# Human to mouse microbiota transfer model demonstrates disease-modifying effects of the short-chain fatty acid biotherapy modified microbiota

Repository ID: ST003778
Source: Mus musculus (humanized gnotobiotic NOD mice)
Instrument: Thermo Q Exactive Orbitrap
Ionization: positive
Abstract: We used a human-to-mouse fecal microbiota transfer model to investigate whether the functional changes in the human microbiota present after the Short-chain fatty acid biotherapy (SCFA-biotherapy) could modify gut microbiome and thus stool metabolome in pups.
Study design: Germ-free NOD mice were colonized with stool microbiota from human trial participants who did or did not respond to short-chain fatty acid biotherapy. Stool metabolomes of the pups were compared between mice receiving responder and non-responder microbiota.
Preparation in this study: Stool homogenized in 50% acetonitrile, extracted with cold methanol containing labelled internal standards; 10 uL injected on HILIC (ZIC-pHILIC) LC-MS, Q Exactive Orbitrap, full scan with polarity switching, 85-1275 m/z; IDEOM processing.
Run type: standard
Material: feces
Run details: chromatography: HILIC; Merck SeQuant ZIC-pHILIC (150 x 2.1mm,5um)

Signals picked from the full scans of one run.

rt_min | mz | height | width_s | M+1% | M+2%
12.86 | 161.130 | 8.9e5 | 14 | - | -
12.89 | 144.059 | 1.9e6 | 6 | - | -
12.89 | 97.991 | 1.7e6 | 85 | - | -
12.91 | 351.752 | 8.7e5 | 118 | - | -
12.92 | 144.072 | 2.6e6 | 71 | - | -
12.92 | 115.054 | 1.5e6 | 68 | - | -
12.94 | 143.073 | 3.7e6 | 72 | - | -
12.94 | 144.096 | 1.7e6 | 4 | - | -
12.94 | 144.037 | 9.1e5 | 24 | - | -
12.94 | 118.065 | 6.3e5 | 25 | - | -
12.95 | 146.088 | 2.1e6 | 83 | - | -
12.95 | 117.057 | 7.6e5 | 56 | - | -
12.99 | 144.057 | 1.2e6 | 7 | - | -
12.99 | 161.132 | 7.6e5 | 6 | - | -
13.00 | 132.081 | 1.9e6 | 72 | - | -
13.02 | 161.108 | 1.1e8 | 79 | 21 | 1
13.03 | 144.069 | 3.5e6 | 51 | - | -
13.08 | 144.081 | 3.5e8 | 79 | 11 | -
13.08 | 145.079 | 1.5e6 | 61 | 19 | -
13.09 | 161.130 | 8.3e5 | 12 | - | -
13.09 | 161.119 | 7.1e5 | 22 | - | -
13.11 | 117.070 | 9.9e5 | 78 | - | -
13.12 | 321.208 | 1.1e6 | 57 | - | -
13.16 | 183.113 | 9.4e6 | 38 | 10 | -
13.16 | 144.093 | 3.2e6 | 65 | 13 | -
13.16 | 351.251 | 2.3e6 | 160 | - | -
13.16 | 475.326 | 8.3e5 | 121 | - | -
13.17 | 144.066 | 1.4e6 | 15 | - | -
13.20 | 144.062 | 1.9e6 | 3 | 18 | -
13.20 | 161.122 | 9.5e5 | 65 | - | -
13.20 | 144.126 | 7.3e5 | 9 | - | -
13.25 | 168.081 | 7.7e5 | 48 | - | -
13.27 | 471.377 | 7.5e5 | 603 | - | -
13.27 | 196.082 | 6.7e5 | 15 | - | -
13.28 | 201.037 | 1.1e6 | 15 | - | -
13.34 | 144.059 | 2.0e6 | 9 | - | -
13.34 | 97.991 | 1.8e6 | 15 | - | -
13.34 | 161.082 | 6.5e5 | 8 | - | -
13.34 | 212.129 | 6.0e5 | 8 | - | -
13.36 | 144.103 | 1.6e6 | 6 | - | -
13.36 | 162.105 | 7.4e5 | 77 | - | -
13.36 | 144.035 | 7.0e5 | 8 | - | -
13.49 | 144.061 | 1.5e6 | 18 | - | -
13.53 | 226.021 | 1.1e6 | 25 | - | -
13.56 | 144.103 | 1.3e6 | 12 | - | -
13.58 | 144.097 | 1.6e6 | 25 | - | -
13.59 | 183.063 | 1.9e6 | 13 | - | -
13.59 | 161.082 | 9.7e5 | 15 | 20 | 21
13.61 | 162.076 | 4.1e6 | 14 | 5 | -
13.64 | 217.069 | 2.1e6 | 15 | - | -
13.66 | 97.991 | 1.8e6 | 10 | - | -
13.69 | 144.066 | 1.5e6 | 8 | - | -
13.71 | 144.100 | 1.0e6 | 10 | - | -
13.74 | 144.062 | 1.3e6 | 9 | - | -
13.77 | 97.991 | 2.0e6 | 7 | - | -
13.79 | 283.042 | 2.3e6 | 15 | 12 | -
13.94 | 144.060 | 8.4e5 | 9 | - | -
14.12 | 205.069 | 2.8e6 | 14 | 7 | -
14.32 | 104.071 | 1.3e6 | 31 | - | -
14.37 | 268.894 | 1.2e6 | 329 | - | -
14.64 | 130.159 | 2.8e6 | 45 | 9 | -
14.85 | 104.071 | 1.2e6 | 28 | - | -
14.86 | 267.098 | 1.8e7 | 14 | 13 | 2
14.86 | 289.080 | 1.3e6 | 13 | 18 | -
14.88 | 120.044 | 3.5e6 | 13 | 7 | -
14.93 | 231.100 | 9.6e5 | 15 | - | -
14.96 | 268.052 | 1.4e6 | 15 | - | -
14.97 | 230.096 | 9.9e6 | 16 | - | -
14.97 | 252.078 | 9.7e5 | 16 | 13 | -
14.99 | 176.056 | 9.0e6 | 12 | 6 | -
14.99 | 134.045 | 2.3e6 | 12 | - | -
14.99 | 158.045 | 2.0e6 | 13 | 8 | -
14.99 | 198.038 | 1.1e6 | 11 | 7 | -
14.99 | 186.106 | 6.5e5 | 15 | 13 | -
15.13 | 131.082 | 1.4e7 | 14 | 6 | -
15.15 | 342.170 | 6.1e5 | 14 | - | -
15.21 | 608.090 | 1.1e6 | 15 | 23 | -
15.26 | 474.174 | 1.6e6 | 17 | 30 | -
15.39 | 122.081 | 4.3e6 | 19 | - | -
15.39 | 104.071 | 1.3e6 | 231 | - | -
15.63 | 152.057 | 7.6e5 | 17 | - | -
15.66 | 146.118 | 6.7e7 | 24 | 7 | -
15.66 | 348.071 | 1.7e6 | 18 | - | -
15.66 | 87.044 | 9.8e5 | 23 | - | -
15.76 | 290.089 | 7.0e5 | 99 | - | -
15.98 | 288.094 | 9.0e6 | 105 | - | -
16.06 | 249.109 | 1.8e6 | 16 | 9 | -
16.14 | 289.096 | 1.2e6 | 102 | - | -
16.64 | 365.106 | 2.8e6 | 35 | 14 | -
16.64 | 360.150 | 2.6e6 | 35 | 15 | -
16.65 | 250.051 | 2.7e6 | 110 | - | -
16.67 | 146.045 | 3.7e6 | 22 | 6 | -
16.67 | 381.080 | 1.5e6 | 35 | - | -
16.69 | 191.067 | 1.9e7 | 23 | 7 | 1
16.69 | 213.049 | 6.2e6 | 23 | - | -
16.70 | 145.061 | 1.8e6 | 20 | 6 | -
16.70 | 229.023 | 7.7e5 | 20 | - | -
16.75 | 144.928 | 1.1e6 | 227 | - | -
16.86 | 102.128 | 1.8e6 | 34 | - | -
17.05 | 442.148 | 9.8e5 | 15 | 27 | -
